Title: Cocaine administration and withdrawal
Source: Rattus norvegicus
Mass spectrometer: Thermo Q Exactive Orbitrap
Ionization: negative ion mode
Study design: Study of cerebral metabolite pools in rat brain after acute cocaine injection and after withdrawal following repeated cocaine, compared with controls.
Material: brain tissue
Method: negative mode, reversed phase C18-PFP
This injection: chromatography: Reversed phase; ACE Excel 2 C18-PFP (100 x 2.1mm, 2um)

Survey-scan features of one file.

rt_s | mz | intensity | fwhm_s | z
168 | 413.4 | 9.3e3 | 2 | -
169 | 379.2 | 1.6e4 | 2 | -
169 | 263.2 | 1.3e4 | 2 | 1
169 | 381.2 | 6.3e3 | 2 | -
170 | 750.0 | 2.3e4 | 2 | 1
170 | 359.2 | 1.9e4 | 2 | -
170 | 229.1 | 9.9e3 | 2 | -
170 | 761.4 | 8.3e3 | 4 | -
170 | 953.9 | 1.2e4 | 4 | -
170 | 515.3 | 1.0e4 | 3 | -
170 | 522.1 | 9.7e3 | 5 | -
170 | 492.4 | 7.9e3 | 4 | -
170 | 574.2 | 7.8e3 | 3 | 1
171 | 939.6 | 1.0e4 | 4 | 1
171 | 953.2 | 7.2e3 | 3 | -
171 | 493.1 | 6.7e3 | 3 | -
171 | 206.1 | 2.6e4 | 2 | 1
171 | 667.3 | 5.6e3 | 3 | -
172 | 699.1 | 2.1e4 | 3 | 1
172 | 543.3 | 1.1e4 | 3 | 1
172 | 853.2 | 9.6e3 | 2 | -
172 | 897.8 | 2.6e4 | 1 | 1
172 | 441.2 | 1.9e4 | 2 | -
172 | 350.1 | 1.9e4 | 2 | 1
172 | 340.2 | 1.8e4 | 2 | -
172 | 465.2 | 1.3e4 | 2 | 1
172 | 786.1 | 1.2e4 | 3 | -
172 | 267.2 | 1.2e4 | 3 | -
172 | 240.1 | 9.3e3 | 3 | -
172 | 496.1 | 8.5e3 | 2 | -
172 | 282.0 | 7.9e3 | 2 | -
172 | 889.3 | 7.5e3 | 2 | 1
172 | 996.4 | 6.3e3 | 2 | -
173 | 843.0 | 2.0e4 | 3 | 1
173 | 638.0 | 1.7e4 | 3 | -
173 | 495.0 | 1.3e4 | 2 | -
173 | 388.1 | 1.3e4 | 2 | 1
173 | 238.1 | 1.2e4 | 2 | -
173 | 863.0 | 1.1e4 | 3 | 1
173 | 785.5 | 9.5e3 | 2 | -
173 | 437.1 | 9.1e3 | 3 | -
173 | 550.8 | 8.7e3 | 1 | -
173 | 879.1 | 7.3e3 | 2 | -
173 | 354.2 | 7.3e3 | 5 | -
173 | 965.9 | 7.2e3 | 6 | -
173 | 497.0 | 5.9e3 | 3 | -
173 | 830.0 | 5.9e3 | 3 | -
173 | 296.1 | 5.7e3 | 4 | -
173 | 494.3 | 5.6e3 | 3 | -
173 | 386.2 | 5.6e3 | 2 | -
173 | 757.9 | 5.6e3 | 4 | -
173 | 640.0 | 3.3e4 | 2 | 1
173 | 621.1 | 3.2e4 | 2 | -
173 | 330.1 | 2.3e4 | 2 | 1
173 | 926.7 | 1.3e4 | 2 | -
173 | 379.2 | 1.1e4 | 2 | -
173 | 702.3 | 9.1e3 | 3 | -
173 | 332.1 | 8.7e3 | 3 | -
173 | 318.1 | 8.1e3 | 3 | -
173 | 329.5 | 7.9e3 | 3 | -
173 | 858.0 | 7.4e3 | 2 | -
173 | 877.7 | 6.9e3 | 2 | -
173 | 856.6 | 6.9e3 | 3 | -
173 | 913.1 | 6.4e3 | 3 | -
173 | 936.0 | 6.3e3 | 4 | -
173 | 693.1 | 6.1e3 | 3 | -
173 | 556.0 | 6.0e3 | 3 | -
173 | 852.3 | 6.0e3 | 3 | -
173 | 692.1 | 5.7e3 | 2 | -
173 | 553.2 | 5.5e3 | 5 | -
173 | 169.1 | 5.3e3 | 4 | -
173 | 841.0 | 3.0e4 | 2 | 1
173 | 641.9 | 2.7e4 | 2 | 1
173 | 319.1 | 2.6e4 | 2 | 1
173 | 622.1 | 2.6e4 | 3 | 1
173 | 839.0 | 2.3e4 | 2 | 1
173 | 859.1 | 2.3e4 | 2 | 1
173 | 825.0 | 2.3e4 | 2 | 1
173 | 328.3 | 1.3e4 | 2 | -
173 | 430.2 | 1.3e4 | 2 | 1
173 | 855.0 | 1.1e4 | 3 | -
173 | 860.8 | 1.1e4 | 2 | -
173 | 429.3 | 1.1e4 | 2 | -
173 | 562.3 | 1.1e4 | 3 | -
173 | 748.2 | 1.0e4 | 7 | -
173 | 644.0 | 9.9e3 | 4 | -
173 | 658.1 | 9.5e3 | 3 | 1
173 | 925.7 | 8.2e3 | 2 | -
173 | 694.1 | 8.0e3 | 2 | 1
173 | 847.2 | 7.6e3 | 4 | -
173 | 283.3 | 7.2e3 | 3 | -
173 | 870.8 | 7.1e3 | 1 | -
173 | 854.1 | 6.9e3 | 3 | -
173 | 729.3 | 6.7e3 | 4 | -
173 | 969.0 | 6.6e3 | 3 | -
173 | 787.2 | 6.1e3 | 3 | -
173 | 985.2 | 5.9e3 | 3 | -
173 | 998.2 | 5.9e3 | 3 | 1
173 | 435.1 | 5.8e3 | 3 | -
173 | 592.9 | 5.7e3 | 5 | -
173 | 962.4 | 5.6e3 | 4 | 1
173 | 373.3 | 5.6e3 | 5 | -
173 | 477.5 | 5.5e3 | 3 | -
173 | 997.0 | 5.5e3 | 2 | -
174 | 894.1 | 2.2e4 | 3 | -
174 | 748.5 | 1.2e4 | 3 | -
174 | 624.3 | 1.2e4 | 2 | 1
174 | 864.9 | 1.0e4 | 3 | 1
174 | 659.9 | 9.3e3 | 3 | -
174 | 691.6 | 9.2e3 | 4 | -
174 | 661.0 | 8.7e3 | 2 | -
174 | 479.2 | 8.7e3 | 2 | -
174 | 355.2 | 8.5e3 | 4 | -
174 | 461.2 | 8.2e3 | 3 | -
174 | 804.2 | 7.8e3 | 3 | -
174 | 428.3 | 7.5e3 | 3 | -
174 | 456.2 | 7.4e3 | 3 | -
174 | 500.2 | 7.3e3 | 2 | -
174 | 645.0 | 7.2e3 | 4 | -
174 | 779.7 | 7.0e3 | 2 | -
174 | 554.3 | 6.8e3 | 2 | -
174 | 634.1 | 6.6e3 | 3 | -
174 | 639.0 | 5.9e3 | 4 | -
174 | 917.1 | 5.9e3 | 2 | -
174 | 915.1 | 5.7e3 | 4 | -
174 | 205.1 | 5.5e3 | 2 | -
174 | 438.2 | 2.8e4 | 2 | 1
174 | 474.2 | 2.5e4 | 4 | 1
174 | 302.2 | 2.5e4 | 2 | -
174 | 894.8 | 1.3e4 | 3 | -
174 | 637.1 | 1.0e4 | 3 | -
174 | 636.1 | 1.0e4 | 3 | -
174 | 803.3 | 7.9e3 | 5 | -
174 | 258.1 | 7.8e3 | 2 | -
174 | 596.1 | 7.0e3 | 3 | 1
174 | 578.1 | 6.7e3 | 2 | 1
174 | 393.4 | 6.2e3 | 2 | -
174 | 286.3 | 6.2e3 | 3 | -
174 | 983.0 | 6.1e3 | 3 | -
174 | 696.2 | 6.0e3 | 4 | -
174 | 832.0 | 6.0e3 | 2 | -
174 | 912.2 | 5.9e3 | 2 | -
174 | 979.1 | 5.4e3 | 3 | 1
174 | 480.1 | 5.4e3 | 1 | -
175 | 270.1 | 3.2e4 | 5 | -
175 | 738.0 | 2.3e4 | 2 | 1
175 | 581.1 | 2.2e4 | 2 | 1
175 | 583.1 | 1.7e4 | 2 | 1
175 | 446.0 | 1.5e4 | 2 | 1
175 | 781.7 | 1.3e4 | 2 | -
175 | 734.1 | 1.1e4 | 4 | -
175 | 909.2 | 1.0e4 | 3 | -
175 | 559.1 | 9.1e3 | 3 | -
175 | 560.2 | 7.1e3 | 2 | -
175 | 662.9 | 6.9e3 | 2 | -
175 | 932.6 | 6.6e3 | 4 | 1
175 | 585.2 | 6.6e3 | 4 | 1
175 | 383.2 | 6.2e3 | 5 | -
175 | 665.1 | 6.0e3 | 5 | -
175 | 835.9 | 6.0e3 | 3 | -
175 | 779.3 | 5.8e3 | 3 | -
175 | 922.6 | 3.6e4 | 4 | 1
175 | 371.1 | 3.3e4 | 3 | 1
175 | 920.0 | 8.4e3 | 2 | -
175 | 932.3 | 6.9e3 | 3 | -
175 | 754.0 | 5.5e3 | 3 | -
175 | 783.1 | 2.8e4 | 2 | 1
175 | 922.3 | 1.4e4 | 3 | -
175 | 628.2 | 1.0e4 | 2 | 1
175 | 848.8 | 9.9e3 | 4 | 1
175 | 896.2 | 5.9e3 | 5 | -
176 | 605.2 | 2.0e4 | 3 | -
176 | 732.0 | 1.2e4 | 4 | 1
176 | 293.3 | 5.3e3 | 3 | -
176 | 747.2 | 1.9e4 | 4 | -
176 | 731.3 | 1.1e4 | 3 | -
176 | 272.2 | 6.9e3 | 5 | -
177 | 382.0 | 2.0e4 | 4 | -
177 | 601.9 | 1.2e4 | 2 | 1
177 | 384.0 | 8.0e3 | 4 | -
177 | 786.4 | 7.4e3 | 5 | 1
177 | 604.1 | 7.0e3 | 5 | -
177 | 767.0 | 7.0e3 | 4 | 1
178 | 458.0 | 8.7e3 | 6 | -
178 | 460.1 | 5.5e3 | 6 | -
178 | 764.9 | 1.3e4 | 4 | -
178 | 882.5 | 7.1e3 | 3 | 1
178 | 782.5 | 5.9e3 | 4 | -
179 | 758.1 | 1.2e4 | 2 | -
179 | 667.5 | 1.1e4 | 3 | -
179 | 957.7 | 8.0e3 | 4 | 1
179 | 642.5 | 7.3e3 | 4 | -
179 | 779.8 | 5.6e3 | 2 | -
179 | 735.2 | 1.4e4 | 2 | -
179 | 777.1 | 1.1e4 | 3 | -
179 | 667.0 | 7.5e3 | 2 | -
179 | 795.1 | 7.4e3 | 2 | -
179 | 958.1 | 7.0e3 | 3 | -
180 | 287.1 | 2.0e4 | 2 | 1
180 | 241.2 | 1.5e4 | 2 | -
180 | 892.6 | 1.3e4 | 2 | 1
180 | 271.1 | 1.2e4 | 2 | -
180 | 759.3 | 1.1e4 | 3 | 1
180 | 705.8 | 7.9e3 | 3 | -
180 | 574.0 | 7.8e3 | 2 | -
180 | 790.0 | 6.2e3 | 3 | 1
180 | 377.3 | 2.2e4 | 2 | 1
180 | 775.3 | 1.6e4 | 2 | 1
180 | 242.2 | 8.8e3 | 2 | -
180 | 848.9 | 7.3e3 | 3 | -
180 | 338.3 | 6.6e3 | 4 | -
181 | 528.3 | 3.5e4 | 2 | 1
181 | 770.4 | 1.9e4 | 3 | 1
181 | 397.1 | 1.1e4 | 4 | 1
181 | 794.9 | 1.0e4 | 2 | -
181 | 904.1 | 8.3e3 | 3 | -
181 | 749.1 | 7.4e3 | 4 | -
181 | 227.1 | 6.9e3 | 3 | -
181 | 903.2 | 5.9e3 | 3 | -
181 | 471.2 | 2.9e4 | 2 | -
181 | 253.2 | 1.6e4 | 2 | -
181 | 372.2 | 9.2e3 | 3 | -
181 | 850.0 | 6.9e3 | 3 | 1
181 | 374.2 | 6.3e3 | 6 | -
181 | 871.1 | 5.9e3 | 5 | -
182 | 465.1 | 9.8e3 | 2 | -
182 | 921.5 | 1.4e4 | 3 | -
182 | 921.0 | 1.1e4 | 3 | 1
182 | 961.1 | 6.0e3 | 2 | 1
183 | 973.1 | 7.0e3 | 5 | 1
183 | 713.4 | 6.3e3 | 3 | -
183 | 373.1 | 1.3e4 | 3 | -
183 | 309.0 | 8.5e3 | 3 | 1
183 | 507.3 | 7.9e3 | 3 | -
183 | 314.3 | 7.1e3 | 2 | -
183 | 879.9 | 6.9e3 | 4 | -
183 | 242.2 | 6.3e3 | 2 | -
183 | 283.1 | 2.4e4 | 2 | 1
183 | 281.2 | 5.6e3 | 3 | -
184 | 880.1 | 2.9e4 | 2 | 1
184 | 553.2 | 1.6e4 | 2 | 1
184 | 287.1 | 1.3e4 | 2 | 1
184 | 348.9 | 1.2e4 | 3 | -
184 | 639.0 | 1.0e4 | 2 | -
184 | 472.4 | 8.8e3 | 2 | -
184 | 736.7 | 5.9e3 | 2 | -
184 | 603.4 | 5.7e3 | 2 | -
184 | 305.1 | 5.6e3 | 3 | -
184 | 981.2 | 1.7e4 | 2 | 1
184 | 224.0 | 1.1e4 | 2 | -
184 | 575.1 | 7.0e3 | 3 | 1
184 | 439.3 | 6.6e3 | 3 | -
184 | 881.8 | 6.2e3 | 5 | -
185 | 656.3 | 6.2e3 | 2 | -
186 | 739.5 | 9.0e3 | 2 | -
186 | 989.2 | 7.4e3 | 4 | -
186 | 740.0 | 9.5e3 | 4 | -
186 | 594.2 | 7.2e3 | 2 | -
187 | 770.2 | 9.0e3 | 3 | -
187 | 994.6 | 8.0e3 | 3 | -
187 | 996.1 | 7.7e3 | 3 | -
187 | 312.3 | 7.1e3 | 3 | 1
187 | 787.9 | 5.7e3 | 2 | -
187 | 861.6 | 5.4e3 | 7 | 1
187 | 627.8 | 3.2e4 | 1 | 1
187 | 629.8 | 3.0e4 | 3 | 1
187 | 773.8 | 2.7e4 | 2 | 1
187 | 754.0 | 2.6e4 | 2 | 1
187 | 996.7 | 2.4e4 | 2 | 1
187 | 775.8 | 2.2e4 | 3 | 1
187 | 225.1 | 1.8e4 | 2 | -
187 | 229.2 | 1.6e4 | 2 | 1
187 | 715.2 | 1.6e4 | 3 | -
187 | 756.0 | 1.4e4 | 2 | 1
187 | 385.1 | 1.1e4 | 2 | 1
187 | 360.1 | 9.2e3 | 2 | -
187 | 749.9 | 8.6e3 | 2 | -
187 | 300.2 | 7.7e3 | 2 | -
187 | 354.1 | 7.0e3 | 6 | -
187 | 779.9 | 5.9e3 | 2 | -
187 | 768.1 | 5.5e3 | 3 | -
187 | 190.1 | 5.4e3 | 3 | -
188 | 752.0 | 2.7e4 | 2 | 1
188 | 771.7 | 1.4e4 | 2 | 1
188 | 791.9 | 9.0e3 | 5 | -
188 | 789.8 | 8.2e3 | 2 | 1
188 | 751.2 | 7.2e3 | 4 | -
188 | 592.4 | 6.3e3 | 2 | -
188 | 527.0 | 6.2e3 | 3 | -
188 | 524.8 | 5.5e3 | 3 | -
188 | 857.1 | 5.3e3 | 3 | -
188 | 327.9 | 9.6e3 | 5 | -
188 | 326.0 | 9.0e3 | 5 | -
188 | 795.0 | 8.8e3 | 3 | 1
188 | 793.0 | 8.6e3 | 3 | 1
188 | 632.8 | 8.4e3 | 3 | -
189 | 959.6 | 5.5e3 | 5 | 1
189 | 995.4 | 1.1e4 | 2 | -
189 | 858.8 | 1.0e4 | 3 | 1
189 | 938.7 | 6.6e3 | 3 | -
190 | 858.2 | 5.4e3 | 7 | -
190 | 605.0 | 1.1e4 | 3 | 1
191 | 223.2 | 6.0e3 | 3 | -
191 | 431.2 | 1.1e4 | 2 | -
192 | 908.8 | 5.5e3 | 4 | 1
192 | 158.1 | 1.2e4 | 2 | -
192 | 885.3 | 7.2e3 | 2 | 1
192 | 739.6 | 5.5e3 | 3 | -
193 | 974.5 | 1.3e4 | 4 | 1
193 | 985.5 | 8.6e3 | 2 | -
193 | 285.2 | 8.6e3 | 2 | -
193 | 286.2 | 5.3e3 | 3 | -
194 | 951.6 | 7.8e3 | 4 | -
194 | 376.1 | 7.8e3 | 3 | -
194 | 987.7 | 5.6e3 | 6 | -
195 | 320.0 | 8.7e3 | 4 | -
195 | 391.2 | 8.5e3 | 5 | -
195 | 403.3 | 7.0e3 | 4 | 1
195 | 636.4 | 5.8e3 | 3 | 1
196 | 741.7 | 8.2e3 | 3 | -
196 | 675.1 | 2.7e4 | 2 | 1
196 | 359.1 | 1.6e4 | 2 | -
196 | 941.3 | 5.5e3 | 3 | -
197 | 931.7 | 6.3e3 | 4 | -
197 | 129.1 | 5.6e3 | 12 | -
197 | 801.1 | 2.6e4 | 2 | -
197 | 390.2 | 8.3e3 | 3 | -
197 | 341.2 | 6.1e3 | 3 | -
198 | 197.0 | 9.0e3 | 4 | -
198 | 951.2 | 5.9e3 | 4 | -
198 | 322.3 | 9.4e3 | 2 | -
198 | 638.4 | 5.4e3 | 3 | -
199 | 333.1 | 1.1e4 | 2 | 1
199 | 950.7 | 5.7e3 | 2 | -
199 | 787.4 | 9.8e3 | 3 | 1
199 | 243.2 | 9.5e3 | 3 | -
199 | 407.1 | 6.6e3 | 3 | -
200 | 476.2 | 1.7e4 | 2 | 1
200 | 240.0 | 9.0e3 | 3 | -
200 | 780.4 | 8.0e3 | 2 | 1
200 | 902.3 | 7.9e3 | 2 | -
201 | 934.7 | 5.7e3 | 3 | -
201 | 304.1 | 2.0e4 | 2 | 1
201 | 987.3 | 8.9e3 | 3 | 1
201 | 326.1 | 7.2e3 | 2 | -
201 | 862.5 | 6.5e3 | 4 | 1
201 | 350.2 | 3.2e4 | 2 | 1
201 | 405.2 | 8.6e3 | 2 | 1
201 | 359.3 | 8.1e3 | 3 | -
201 | 493.3 | 6.3e3 | 3 | 1
201 | 372.2 | 6.2e3 | 2 | -
201 | 719.9 | 5.4e3 | 3 | -
202 | 868.3 | 7.5e3 | 4 | -
202 | 896.6 | 6.9e3 | 4 | -
202 | 292.2 | 1.6e4 | 2 | 1
202 | 992.0 | 8.6e3 | 4 | 1
202 | 597.3 | 7.1e3 | 3 | -
202 | 929.7 | 5.9e3 | 2 | -
203 | 431.2 | 2.6e4 | 2 | 1
203 | 633.4 | 2.6e4 | 4 | -
203 | 935.1 | 2.3e4 | 2 | 1
203 | 190.1 | 2.1e4 | 2 | 1
203 | 460.3 | 2.0e4 | 2 | 1
203 | 946.5 | 5.5e3 | 7 | -
203 | 796.8 | 1.7e4 | 4 | 1
203 | 935.6 | 1.3e4 | 4 | -
203 | 958.8 | 7.7e3 | 2 | -
203 | 930.7 | 5.7e3 | 4 | -
203 | 966.8 | 5.4e3 | 2 | -
204 | 322.2 | 1.2e4 | 2 | -
204 | 957.9 | 5.4e3 | 4 | -
204 | 605.0 | 2.0e4 | 2 | 1
204 | 488.3 | 7.4e3 | 2 | 1
205 | 931.8 | 1.3e4 | 2 | -
205 | 814.9 | 6.7e3 | 3 | 1
205 | 898.1 | 5.6e3 | 2 | 1
205 | 975.5 | 5.6e3 | 3 | -
206 | 281.2 | 1.9e4 | 2 | 1
206 | 787.7 | 1.0e4 | 2 | 1
206 | 818.5 | 1.0e4 | 2 | -
206 | 324.3 | 1.3e4 | 2 | 1
206 | 773.9 | 1.2e4 | 3 | -
206 | 867.8 | 5.7e3 | 5 | -
207 | 996.3 | 1.6e4 | 3 | -
207 | 752.3 | 7.0e3 | 4 | -
207 | 996.9 | 6.7e3 | 3 | -
207 | 782.7 | 5.4e3 | 6 | 1
207 | 866.3 | 1.6e4 | 2 | -
207 | 809.7 | 1.1e4 | 4 | 1
207 | 925.3 | 6.3e3 | 4 | -
207 | 982.1 | 6.0e3 | 4 | -
208 | 936.6 | 3.4e4 | 2 | 1
208 | 634.5 | 1.9e4 | 3 | 1
208 | 994.5 | 1.3e4 | 2 | -
208 | 947.7 | 1.3e4 | 4 | -
208 | 381.3 | 1.2e4 | 2 | 1
208 | 978.5 | 1.0e4 | 2 | 1
208 | 989.7 | 9.1e3 | 2 | 1
208 | 908.4 | 7.4e3 | 3 | -
208 | 993.5 | 7.3e3 | 5 | -
